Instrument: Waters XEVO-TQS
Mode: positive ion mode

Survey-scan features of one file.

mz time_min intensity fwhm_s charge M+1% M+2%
100.320 9.02 4.3e7 20 - - -
804.824 9.02 4.3e7 27 - - -
849.446 9.02 4.3e7 27 - - -
776.271 9.02 4.2e7 22 - - -
776.207 9.02 4.2e7 20 - - -
788.243 9.02 4.1e7 27 - - -
849.318 9.02 4.1e7 27 - - -
732.225 9.02 4.0e7 12 - - -
744.581 9.02 4.0e7 24 - - -
832.417 9.02 3.9e7 29 - - -
657.576 9.02 3.9e7 18 - - -
820.125 9.02 3.9e7 20 - - -
776.399 9.02 3.9e7 18 - - -
820.061 9.02 3.6e7 20 - - -
849.638 9.02 3.5e7 20 - - -
627.997 9.06 4.6e7 16 - - -
744.325 9.06 4.5e7 27 - - -
499.502 9.06 4.3e7 24 - - -
716.732 9.06 4.3e7 24 - - -
715.963 9.06 4.3e7 27 - - -
761.290 9.06 4.2e7 22 - - -
655.399 9.06 4.2e7 18 - - -
776.335 9.06 4.2e7 20 - - -
521.719 9.06 4.1e7 24 - - -
732.289 9.06 4.0e7 14 - - -
805.208 9.06 4.0e7 27 - - -
759.946 9.06 4.0e7 20 - - -
657.640 9.06 3.8e7 16 - - -
732.417 9.06 3.8e7 8 - - -
732.353 9.06 3.8e7 10 - - -
584.142 9.06 3.7e7 16 - - -
717.180 9.06 3.7e7 16 - - -
116.010 9.06 3.7e7 18 - - -
499.246 9.06 3.7e7 18 - - -
595.602 9.06 3.7e7 14 - - -
612.184 9.06 3.6e7 24 - - -
584.078 9.06 3.6e7 12 - - -
612.312 9.06 3.6e7 20 - - -
627.933 9.06 3.6e7 14 - - -
521.014 9.06 3.6e7 18 - - -
612.248 9.06 3.5e7 20 - - -
805.592 9.06 3.4e7 18 - - -
849.062 9.06 3.3e7 18 - - -
788.051 9.06 3.2e7 14 - - -
654.631 9.09 6.9e7 96 - - -
654.567 9.09 6.4e7 94 - - -
700.214 9.09 5.3e7 31 - - -
654.503 9.09 4.5e7 20 - - -
805.400 9.09 4.3e7 27 - - -
744.389 9.09 4.3e7 27 - - -
657.512 9.09 4.3e7 16 - - -
499.374 9.09 4.3e7 24 - - -
805.528 9.09 4.0e7 24 - - -
717.116 9.09 4.0e7 14 - - -
700.662 9.09 4.0e7 29 - - -
115.882 9.09 4.0e7 18 - - -
805.144 9.09 4.0e7 27 - - -
805.272 9.09 4.0e7 22 - - -
716.796 9.09 3.9e7 14 - - -
116.074 9.09 3.8e7 18 - - -
584.270 9.09 3.8e7 22 - - -
115.946 9.09 3.7e7 12 - - -
612.440 9.09 3.6e7 22 - - -
760.842 9.09 3.6e7 18 - - -
832.224 9.09 3.5e7 20 - - -
788.691 9.09 3.3e7 10 - - -
612.120 9.09 3.2e7 18 - - -
657.192 9.13 7.7e7 98 - - -
100.064 9.13 6.0e7 53 - - -
100.128 9.13 5.4e7 53 - - -
99.999 9.13 5.4e7 86 - - -
99.871 9.13 5.3e7 77 - - -
99.935 9.13 5.2e7 49 - - -
99.807 9.13 5.2e7 49 - - -
99.679 9.13 4.8e7 14 - - -
100.256 9.13 4.8e7 33 - - -
99.743 9.13 4.7e7 20 - - -
820.701 9.13 4.5e7 20 - - -
788.499 9.13 4.4e7 27 - - -
761.226 9.13 4.3e7 27 - - -
499.438 9.13 4.3e7 24 - - -
584.206 9.13 4.1e7 18 - - -
584.334 9.13 3.8e7 20 - - -
717.372 9.13 3.8e7 18 - - -
805.016 9.13 3.8e7 20 - - -
551.298 9.13 3.8e7 16 - - -
700.726 9.13 3.7e7 16 - - -
612.376 9.13 3.7e7 24 - - -
573.770 9.13 3.6e7 18 - - -
717.308 9.13 3.5e7 14 - - -
744.069 9.13 3.4e7 20 - - -
805.656 9.13 3.3e7 12 - - -
535.484 9.13 3.3e7 18 - - -
520.950 9.13 3.3e7 14 - - -
535.356 9.13 3.1e7 10 - - -
821.149 9.13 3.1e7 8 - - -
700.790 9.13 3.0e7 16 - - -
700.150 9.16 5.6e7 31 - - -
69.386 9.16 5.4e7 20 - - -
700.534 9.16 5.3e7 29 - - -
251.579 9.16 5.3e7 29 - - -
820.445 9.16 5.0e7 29 - - -
551.554 9.16 4.7e7 20 - - -
251.515 9.16 4.7e7 31 - - -
254.077 9.16 4.5e7 24 - - -
820.637 9.16 4.4e7 22 - - -
543.615 9.16 4.4e7 24 - - -
788.435 9.16 4.3e7 27 - - -
760.778 9.16 4.3e7 24 - - -
543.871 9.16 4.1e7 16 - - -
551.362 9.16 4.1e7 22 - - -
499.566 9.16 4.1e7 24 - - -
849.510 9.16 3.9e7 24 - - -
849.126 9.16 3.9e7 22 - - -
584.398 9.16 3.8e7 16 - - -
254.013 9.16 3.8e7 18 - - -
761.098 9.16 3.8e7 20 - - -
253.949 9.16 3.7e7 31 - - -
251.451 9.16 3.7e7 12 - - -
543.167 9.16 3.6e7 20 - - -
551.618 9.16 3.6e7 22 - - -
499.630 9.16 3.6e7 22 - - -
253.757 9.16 3.6e7 24 - - -
744.517 9.19 4.2e7 27 - - -
761.418 9.19 4.0e7 20 - - -
832.609 9.19 4.0e7 27 - - -
253.628 9.19 3.7e7 20 - - -
804.888 9.19 3.5e7 18 - - -
521.783 9.19 3.5e7 14 - - -
146.302 9.23 9.4e7 14 - - -
148.031 9.23 8.9e7 12 - - -
147.903 9.23 8.7e7 14 - - -
147.967 9.23 8.2e7 18 - - -
147.839 9.23 8.2e7 16 - - -
148.095 9.23 7.7e7 12 - - -
147.711 9.23 7.4e7 12 - - -
148.159 9.23 7.2e7 16 - - -
147.775 9.23 7.2e7 16 - - -
148.223 9.23 7.0e7 12 - - -
147.647 9.23 6.9e7 14 - - -
147.583 9.23 6.8e7 12 - - -
103.970 9.23 6.7e7 6 - - -
147.519 9.23 6.4e7 14 - - -
104.034 9.23 6.4e7 6 - - -
326.946 9.23 4.3e7 8 - - -
327.074 9.23 3.4e7 8 - - -
612.056 9.23 3.1e7 14 - - -
172.302 9.26 1.0e8 8 - - -
173.967 9.26 7.9e7 8 - - -
173.903 9.26 7.8e7 8 - - -
174.095 9.26 7.6e7 8 - - -
173.711 9.26 7.6e7 8 - - -
173.839 9.26 7.5e7 8 - - -
174.159 9.26 7.4e7 8 - - -
174.031 9.26 7.2e7 8 - - -
173.775 9.26 7.0e7 8 - - -
173.583 9.26 6.7e7 8 - - -
174.223 9.26 6.5e7 8 - - -
172.366 9.26 6.5e7 8 - - -
173.647 9.26 6.0e7 8 - - -
173.519 9.26 5.3e7 8 - - -
421.774 9.26 4.6e7 8 - - -
423.951 9.26 4.6e7 6 - - -
423.823 9.26 4.6e7 8 - - -
423.887 9.26 4.4e7 8 - - -
424.015 9.26 4.4e7 8 - - -
421.710 9.26 4.2e7 8 - - -
423.695 9.26 4.1e7 8 - - -
421.838 9.26 4.1e7 8 - - -
422.030 9.26 4.0e7 8 - - -
421.902 9.26 4.0e7 8 - - -
423.566 9.26 3.9e7 8 - - -
423.630 9.26 3.7e7 8 - - -
424.079 9.26 3.6e7 8 - - -
423.759 9.26 3.5e7 8 - - -
421.646 9.26 3.5e7 8 - - -
423.502 9.26 3.4e7 8 - - -
422.094 9.26 3.4e7 8 - - -
424.143 9.26 3.1e7 8 - - -
421.454 9.26 2.9e7 8 - - -
699.958 9.30 6.4e7 18 - - -
697.653 9.30 6.2e7 6 - - -
700.086 9.30 6.1e7 31 - - -
697.461 9.30 6.1e7 6 - - -
699.638 9.30 5.9e7 6 - - -
700.022 9.30 5.8e7 29 - - -
265.923 9.33 5.0e7 8 - - -
267.844 9.33 5.0e7 8 - - -
267.908 9.33 4.8e7 10 - - -
267.780 9.33 4.7e7 8 - - -
265.603 9.33 4.5e7 10 - - -
266.115 9.33 4.5e7 10 - - -
265.859 9.33 4.5e7 10 - - -
265.795 9.33 4.4e7 10 - - -
266.051 9.33 4.4e7 8 - - -
265.731 9.33 4.4e7 10 - - -
265.987 9.33 4.4e7 10 - - -
268.100 9.33 4.1e7 8 - - -
265.667 9.33 4.1e7 10 - - -
267.716 9.33 4.0e7 8 - - -
265.539 9.33 4.0e7 10 - - -
267.972 9.33 3.8e7 12 - - -
265.475 9.33 3.7e7 10 - - -
267.652 9.33 3.7e7 10 - - -
267.460 9.33 3.7e7 8 - - -
267.524 9.33 3.6e7 8 - - -
268.164 9.33 3.6e7 10 - - -
268.036 9.33 3.5e7 10 - - -
266.179 9.33 3.4e7 8 - - -
267.588 9.33 3.4e7 10 - - -
266.243 9.33 2.9e7 8 - - -
267.396 9.33 2.8e7 10 - - -
166.859 9.36 1.0e8 8 - - -
167.115 9.36 1.0e8 8 - - -
167.179 9.36 1.0e8 8 - - -
166.923 9.36 1.0e8 8 - - -
166.794 9.36 1.0e8 8 - - -
166.730 9.36 9.9e7 8 - - -
166.666 9.36 9.6e7 8 - - -
126.257 9.36 9.5e7 8 - - -
166.602 9.36 9.5e7 8 - - -
167.243 9.36 9.2e7 8 - - -
125.552 9.36 9.0e7 8 - - -
183.060 9.40 3.4e7 8 - - -
114.025 9.40 1.5e7 6 - - -
113.705 9.40 1.4e7 6 - - -
114.089 9.40 1.3e7 6 - - -
113.833 9.40 1.3e7 6 - - -
114.217 9.40 1.1e7 6 - - -
100.384 9.47 6.4e6 8 - - -
233.970 9.50 3.2e7 10 - - -
233.906 9.50 3.1e7 8 - - -
235.827 9.50 3.0e7 8 - - -
233.714 9.50 2.9e7 8 - - -
235.955 9.50 2.8e7 8 - - -
234.034 9.50 2.7e7 8 - - -
233.585 9.50 2.6e7 10 - - -
235.635 9.50 2.6e7 10 - - -
235.891 9.50 2.5e7 10 - - -
236.019 9.50 2.5e7 8 - - -
236.083 9.50 2.4e7 10 - - -
236.147 9.50 2.2e7 10 - - -
235.507 9.50 2.1e7 8 - - -
237.620 9.50 7.1e6 6 - - -
177.745 9.50 4.2e6 10 - - -
117.739 9.50 3.1e6 14 - - -
224.108 9.57 4.4e6 31 - - -
224.236 9.57 4.4e6 27 - - -
223.724 9.57 4.0e6 24 - - -
128.755 9.60 2.6e6 10 - - -
181.651 9.64 2.4e6 14 - - -
110.759 9.67 9.7e6 16 - - -
87.703 9.67 3.1e6 12 - - -
223.596 9.67 2.0e6 20 - - -
130.932 9.70 2.9e7 14 - - -
130.868 9.70 2.3e7 12 - - -
130.740 9.70 2.1e7 18 - - -
130.676 9.70 1.9e7 14 - - -
130.612 9.70 1.7e7 14 - - -
126.129 9.70 1.4e7 10 - - -
130.548 9.70 1.3e7 14 - - -
126.193 9.70 1.2e7 12 - - -
126.001 9.70 1.1e7 10 - - -
126.257 9.70 1.0e7 8 - - -
128.050 9.70 5.2e6 14 - - -
128.114 9.70 3.3e6 12 - - -
111.976 9.70 3.3e6 10 - - -
193.627 9.70 2.9e6 14 - - -
109.222 9.70 2.6e6 12 - - -
129.779 9.70 2.5e6 14 - - -
112.360 9.70 2.5e6 18 - - -
129.139 9.70 2.3e6 20 - - -
85.333 9.70 2.3e6 8 - - -
153.090 9.70 2.1e6 14 - - -
131.124 9.74 2.8e7 12 - - -
130.996 9.74 2.7e7 14 - - -
131.060 9.74 2.7e7 14 - - -
131.188 9.74 2.6e7 12 - - -
131.252 9.74 1.8e7 10 - - -
125.745 9.74 5.8e6 20 - - -
181.908 9.74 3.3e6 20 - - -
112.296 9.74 2.7e6 18 - - -
178.898 9.74 2.7e6 10 - - -
179.026 9.74 2.6e6 16 - - -
138.745 9.74 2.4e6 16 - - -
111.015 9.77 1.5e7 8 - - -
110.887 9.77 1.4e7 14 - - -
110.823 9.77 1.3e7 14 - - -
86.999 9.77 1.2e7 8 - - -
110.951 9.77 1.2e7 12 - - -
111.143 9.77 1.1e7 14 - - -
110.695 9.77 1.1e7 8 - - -
86.935 9.77 1.0e7 8 - - -
111.207 9.77 9.9e6 10 - - -
111.271 9.77 8.8e6 14 - - -
86.871 9.77 8.3e6 12 - - -
87.191 9.77 8.0e6 12 - - -
110.631 9.77 7.8e6 20 - - -
111.335 9.77 7.8e6 16 - - -
86.742 9.77 7.3e6 14 - - -
110.567 9.77 5.9e6 18 - - -
111.399 9.77 5.3e6 12 - - -
98.975 9.77 3.5e6 10 - - -
189.464 9.77 1.9e6 16 - - -
99.039 9.77 1.9e6 12 - - -
154.883 9.81 2.4e6 16 - - -
70.091 9.81 2.2e6 12 - - -
122.286 9.81 2.1e6 14 - - -
139.834 9.81 2.1e6 12 - - -
98.847 9.81 1.8e6 14 - - -
139.193 9.84 3.3e6 14 - - -
152.834 9.84 1.7e6 12 - - -
